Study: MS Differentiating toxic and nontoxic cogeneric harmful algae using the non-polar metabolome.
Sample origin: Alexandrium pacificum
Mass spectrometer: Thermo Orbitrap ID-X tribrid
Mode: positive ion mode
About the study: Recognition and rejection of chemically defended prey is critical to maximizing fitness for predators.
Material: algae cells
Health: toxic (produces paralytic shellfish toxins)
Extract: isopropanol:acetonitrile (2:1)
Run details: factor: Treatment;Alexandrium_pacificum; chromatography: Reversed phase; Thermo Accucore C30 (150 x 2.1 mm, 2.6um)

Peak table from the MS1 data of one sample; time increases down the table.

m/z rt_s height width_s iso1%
706.489 141 9.1e5 4 46
968.665 141 5.6e5 4 49
910.640 141 3.0e6 4 61
508.436 141 6.1e5 3 -
540.447 142 2.5e6 3 34
668.473 142 7.8e5 4 -
880.613 142 7.0e5 6 62
836.586 142 6.5e5 7 57
596.395 142 6.3e5 4 -
400.426 142 5.8e5 3 -
545.402 142 5.6e5 4 -
496.421 142 3.2e6 3 24
966.703 142 1.8e6 2 50
468.441 142 1.0e6 3 28
758.563 142 1.0e6 3 37
510.488 142 9.1e5 3 30
899.635 142 8.6e5 3 58
792.560 142 7.2e5 4 49
598.410 142 7.2e5 4 -
431.384 142 6.4e5 7 -
524.504 142 6.1e5 2 -
980.718 142 5.7e5 2 -
748.407 143 1.3e6 3 46
423.383 143 1.2e6 4 -
714.536 143 1.2e6 3 -
828.605 143 8.5e5 3 35
861.589 143 6.9e5 3 -
440.410 143 6.3e5 5 -
748.534 143 6.1e5 5 33
452.395 143 1.9e6 4 23
570.379 143 1.8e6 3 26
501.376 143 1.7e6 3 29
670.510 143 1.6e6 3 36
844.521 143 1.2e6 5 -
453.394 143 1.0e6 5 27
601.350 143 8.2e5 4 26
719.492 143 7.4e5 2 -
411.347 143 7.2e5 5 -
579.366 143 6.6e5 6 -
586.410 143 5.6e5 4 -
457.350 144 1.7e6 3 37
896.556 144 1.7e6 10 52
575.334 144 1.4e6 3 24
815.527 144 1.4e6 3 -
475.376 144 1.4e6 4 23
615.366 144 1.2e6 3 40
864.583 144 1.2e6 7 65
433.329 144 1.2e6 3 35
340.394 144 9.0e5 3 -
610.410 144 8.3e5 3 -
693.434 144 7.1e5 4 -
479.334 144 6.7e5 5 -
756.456 144 6.5e5 3 -
515.334 144 6.4e5 3 -
481.314 144 6.1e5 3 -
708.543 145 4.6e6 3 -
685.578 145 2.8e6 3 -
703.588 145 2.2e6 3 -
331.284 145 2.1e6 4 21
374.307 145 1.9e6 3 23
846.573 145 1.9e6 10 -
533.255 145 1.3e6 3 34
683.544 145 1.3e6 3 -
992.594 145 9.6e5 9 73
348.311 145 9.5e5 3 -
291.232 145 9.4e5 4 -
850.498 145 8.9e5 3 60
849.592 145 8.3e5 4 83
920.586 145 8.2e5 3 51
712.430 145 7.9e5 3 -
1360.070 145 7.6e5 2 76
519.402 145 6.7e5 2 -
373.311 145 5.6e5 3 -
491.334 145 5.6e5 3 -
918.609 145 4.2e6 7 52
713.511 145 2.7e6 4 40
313.274 145 2.5e6 3 -
413.324 145 2.0e6 3 24
408.368 145 1.6e6 3 -
846.536 145 1.6e6 5 52
406.329 145 1.5e6 5 27
626.484 145 1.5e6 4 46
812.589 145 1.4e6 4 40
631.439 145 1.2e6 3 40
437.287 145 9.1e5 3 -
391.342 145 7.3e5 3 -
712.515 145 7.1e5 4 -
531.402 145 6.5e5 4 -
845.524 145 6.0e5 7 -
447.345 145 5.6e5 4 -
577.350 146 2.0e6 3 41
587.413 146 1.7e6 3 -
660.424 146 7.6e5 2 -
669.434 146 7.1e5 3 46
828.526 146 6.3e5 5 50
730.568 146 5.9e5 3 -
417.334 146 5.5e5 3 -
408.308 146 3.3e6 4 27
572.395 146 3.2e6 3 39
654.437 146 2.7e6 3 45
